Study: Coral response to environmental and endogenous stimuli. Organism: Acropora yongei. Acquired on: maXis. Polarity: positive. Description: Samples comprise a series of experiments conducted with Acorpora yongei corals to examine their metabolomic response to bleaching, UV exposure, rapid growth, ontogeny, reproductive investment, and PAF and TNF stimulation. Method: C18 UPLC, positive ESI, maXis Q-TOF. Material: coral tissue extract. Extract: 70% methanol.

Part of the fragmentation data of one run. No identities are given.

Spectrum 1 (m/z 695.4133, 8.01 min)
123.121 <46> 226.948 <62> 238.826 <65> 288.921 <100> 294.943 <58> 295.955 <44> 300.140 <54> 353.839 <60> 353.914 <51> 365.193 <51> 368.876 <47> 369.110 <54> 423.220 <44> 439.085 <65> 505.838 <51> 589.122 <53> 690.394 <49> 693.498 <50>

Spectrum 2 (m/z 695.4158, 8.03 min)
158.962 <61> 200.953 <87> 233.163 <100> 288.910 <61> 291.130 <65> 301.158 <65> 333.287 <83> 367.200 <56> 394.314 <51> 397.847 <66> 409.285 <74> 412.852 <51> 424.921 <56> 433.128 <61> 440.874 <83> 448.833 <86> 562.773 <70> 693.267 <62>

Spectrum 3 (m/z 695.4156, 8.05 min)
132.990 <72> 159.968 <100> 176.084 <56> 184.077 <59> 209.120 <52> 217.922 <71> 226.947 <72> 270.984 <53> 288.929 <53> 292.994 <54> 307.229 <69> 407.283 <52> 446.870 <57> 456.808 <49> 479.800 <68> 515.918 <73> 621.817 <48> 693.409 <52>

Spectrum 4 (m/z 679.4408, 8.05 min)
114.063 <81> 133.084 <76> 200.978 <49> 226.951 <100> 239.124 <84> 262.927 <74> 291.171 <63> 347.188 <52> 392.869 <52> 398.892 <53> 407.279 <55> 408.291 <72> 410.877 <53> 492.768 <57> 539.817 <55> 548.839 <58> 559.121 <71> 677.451 <51>

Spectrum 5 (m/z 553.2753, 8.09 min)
158.967 <80> 167.029 <98> 197.159 <91> 239.121 <80> 240.968 <91> 244.960 <74> 266.138 <78> 270.915 <100> 292.153 <88> 323.116 <82> 325.129 <69> 419.175 <82> 420.191 <78> 424.236 <78> 525.231 <75> 550.345 <82> 551.247 <72> 551.387 <71>

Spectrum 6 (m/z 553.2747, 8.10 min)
138.064 <98> 183.092 <81> 285.137 <69> 350.891 <63> 354.853 <100> 366.894 <73> 378.296 <80> 385.850 <71> 398.827 <80> 407.197 <73> 419.179 <69> 420.190 <97> 421.186 <66> 440.865 <69> 441.296 <73> 480.832 <95> 493.293 <90> 551.327 <83>

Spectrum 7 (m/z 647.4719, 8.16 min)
161.097 <13> 223.097 <15> 226.951 <12> 246.939 <15> 270.988 <13> 293.168 <14> 322.240 <12> 329.187 <27> 335.128 <13> 335.218 <100> 336.220 <33> 337.237 <13> 381.322 <19> 406.343 <15> 427.246 <11> 439.814 <12> 443.922 <14> 574.300 <11>

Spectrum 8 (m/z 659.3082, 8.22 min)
226.945 <70> 318.887 <51> 351.868 <69> 354.951 <89> 356.118 <57> 385.097 <55> 393.306 <93> 409.881 <69> 410.832 <53> 434.890 <65> 497.311 <54> 499.256 <100> 527.829 <62> 596.370 <70> 597.182 <54> 640.299 <59> 657.301 <53> 657.433 <72>

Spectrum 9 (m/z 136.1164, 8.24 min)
91.056 <11> 93.061 <9> 103.056 <13> 105.058 <10> 106.063 <29> 107.071 <12> 117.069 <10> 119.074 <16> 120.079 <47> 121.088 <100> 122.090 <29> 124.074 <9> 134.094 <19>

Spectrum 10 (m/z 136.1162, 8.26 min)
95.076 <14> 106.066 <19> 108.075 <12> 109.841 <5> 116.933 <13> 118.064 <9> 120.081 <59> 121.088 <100> 122.090 <13> 134.097 <32>

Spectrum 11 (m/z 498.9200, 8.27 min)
158.961 <21> 226.951 <100> 227.953 <13> 236.135 <13> 241.057 <16> 243.855 <12> 265.038 <15> 292.891 <11> 295.161 <13> 344.878 <12> 361.271 <11> 365.820 <12> 408.347 <12> 425.244 <13> 447.017 <13> 496.352 <14> 497.231 <20> 497.346 <13>

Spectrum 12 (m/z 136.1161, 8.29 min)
104.048 <15> 106.063 <36> 116.976 <9> 120.080 <39> 121.089 <100> 121.964 <8> 122.085 <13> 134.096 <22>

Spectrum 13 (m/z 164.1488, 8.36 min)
106.065 <22> 107.072 <17> 120.086 <9> 123.090 <10> 134.095 <41> 135.104 <100> 136.007 <6> 136.110 <39> 136.157 <4> 137.051 <14> 148.115 <15> 149.122 <11> 151.110 <17>

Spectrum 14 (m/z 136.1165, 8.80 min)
92.060 <9> 94.064 <16> 104.048 <10> 106.064 <8> 107.066 <8> 112.889 <5> 115.054 <10> 116.049 <9> 118.064 <11> 119.061 <4> 120.081 <50> 121.088 <100> 122.090 <22> 123.006 <3> 134.097 <24>

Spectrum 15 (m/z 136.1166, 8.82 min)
92.053 <16> 103.052 <9> 106.065 <42> 118.065 <11> 119.072 <12> 120.082 <100> 120.103 <12> 121.088 <95> 134.095 <13> 136.113 <37>

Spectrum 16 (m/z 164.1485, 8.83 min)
120.081 <16> 121.085 <21> 134.095 <100> 134.865 <5> 135.104 <88> 136.111 <16> 137.109 <13> 148.114 <15> 149.125 <26>

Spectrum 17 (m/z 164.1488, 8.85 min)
94.064 <19> 106.065 <12> 108.055 <12> 115.052 <14> 115.088 <16> 116.057 <12> 118.066 <13> 119.061 <12> 120.077 <14> 121.093 <14> 132.069 <14> 133.071 <10> 134.096 <62> 135.103 <100> 136.107 <29> 148.109 <7> 149.119 <41> 164.145 <10>

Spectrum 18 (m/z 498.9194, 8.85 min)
158.965 <66> 166.063 <16> 185.088 <10> 226.950 <100> 228.958 <11> 233.069 <11> 249.168 <11> 271.886 <14> 293.887 <13> 294.944 <14> 296.873 <11> 322.866 <11> 327.110 <11> 339.173 <13> 351.197 <10> 425.266 <16> 458.238 <14> 464.239 <14>

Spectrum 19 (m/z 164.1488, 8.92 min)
100.959 <13> 106.065 <11> 107.074 <21> 118.070 <13> 120.079 <14> 133.079 <10> 134.096 <72> 135.103 <100> 136.103 <10> 136.124 <14> 137.111 <15> 137.153 <9> 146.078 <13> 147.112 <19> 148.110 <23> 149.119 <24> 150.130 <10> 164.146 <39>

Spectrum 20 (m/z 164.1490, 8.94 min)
61.060 <8> 106.901 <5> 107.074 <13> 108.077 <9> 119.073 <7> 120.078 <27> 122.089 <10> 133.084 <6> 133.928 <4> 134.097 <80> 135.103 <100> 135.969 <3> 136.104 <12> 137.060 <3> 146.093 <11> 148.109 <18> 149.124 <10> 150.125 <6>

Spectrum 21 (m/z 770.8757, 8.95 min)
154.094 <17> 226.950 <100> 227.956 <13> 228.961 <13> 289.143 <22> 294.937 <22> 362.926 <36> 363.919 <18> 367.176 <14> 369.900 <17> 413.259 <15> 430.919 <45> 431.918 <17> 498.896 <16> 506.333 <15> 575.333 <15> 615.330 <14> 707.469 <19>

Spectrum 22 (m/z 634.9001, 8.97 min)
111.973 <15> 148.960 <13> 158.963 <22> 226.052 <12> 226.950 <100> 227.946 <15> 276.953 <12> 294.959 <17> 296.996 <16> 330.882 <15> 343.799 <13> 349.263 <15> 362.918 <12> 387.212 <12> 432.870 <16> 521.347 <14> 523.261 <14> 565.126 <17>

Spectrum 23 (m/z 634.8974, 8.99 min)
91.980 <18> 165.097 <20> 200.950 <14> 226.952 <100> 227.950 <13> 228.952 <14> 275.167 <20> 278.190 <13> 279.200 <14> 295.859 <15> 325.223 <14> 325.273 <15> 362.932 <14> 379.133 <13> 409.268 <14> 439.358 <13> 474.287 <13> 517.419 <14>

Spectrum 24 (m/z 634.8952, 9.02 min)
158.964 <24> 219.176 <17> 226.774 <14> 226.952 <100> 276.123 <14> 277.139 <15> 281.914 <18> 298.873 <14> 310.924 <14> 320.859 <14> 329.242 <14> 330.253 <15> 433.203 <15> 495.378 <16> 550.808 <15> 631.577 <15> 633.157 <25> 633.349 <17>

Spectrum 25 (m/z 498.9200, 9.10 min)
158.964 <29> 184.885 <6> 201.962 <9> 226.951 <100> 228.959 <10> 241.095 <6> 252.876 <7> 252.908 <7> 294.937 <8> 339.196 <7> 362.936 <6> 364.263 <6> 383.295 <7> 423.311 <6> 430.911 <9> 432.168 <6> 496.265 <6> 497.304 <8>

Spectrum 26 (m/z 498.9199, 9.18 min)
128.142 <15> 158.964 <100> 159.970 <5> 184.890 <12> 197.075 <11> 226.953 <79> 239.083 <13> 279.163 <14> 297.164 <14> 298.913 <12> 331.160 <12> 357.155 <13> 363.289 <11> 365.116 <7> 382.854 <9> 393.183 <13> 496.839 <10> 497.225 <13>

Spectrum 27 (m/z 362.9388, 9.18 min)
158.961 <100> 198.099 <60> 226.957 <71> 240.059 <59> 260.849 <63> 344.245 <41> 357.798 <23> 361.217 <51> 361.285 <21>

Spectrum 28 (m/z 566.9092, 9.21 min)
158.965 <64> 177.084 <11> 207.070 <11> 215.027 <13> 221.152 <10> 226.953 <100> 265.966 <11> 282.128 <10> 310.928 <11> 333.200 <9> 354.851 <9> 360.319 <10> 361.321 <9> 369.164 <11> 432.334 <10> 520.895 <9> 528.819 <10> 565.370 <13>

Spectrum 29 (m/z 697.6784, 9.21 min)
200.949 <9> 201.956 <10> 216.825 <9> 216.922 <9> 226.958 <14> 292.259 <10> 336.938 <9> 337.113 <9> 337.995 <9> 356.867 <12> 360.214 <9> 360.324 <100> 361.200 <11> 361.324 <34> 362.328 <9> 363.280 <10> 415.871 <9> 695.453 <10>

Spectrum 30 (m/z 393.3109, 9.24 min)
90.975 <15> 98.096 <13> 121.025 <14> 149.022 <100> 150.023 <17> 158.964 <19> 167.030 <15> 220.060 <11> 221.100 <6> 281.167 <39> 282.187 <11> 282.779 <6> 295.106 <17> 352.301 <17> 363.247 <10> 391.232 <8>
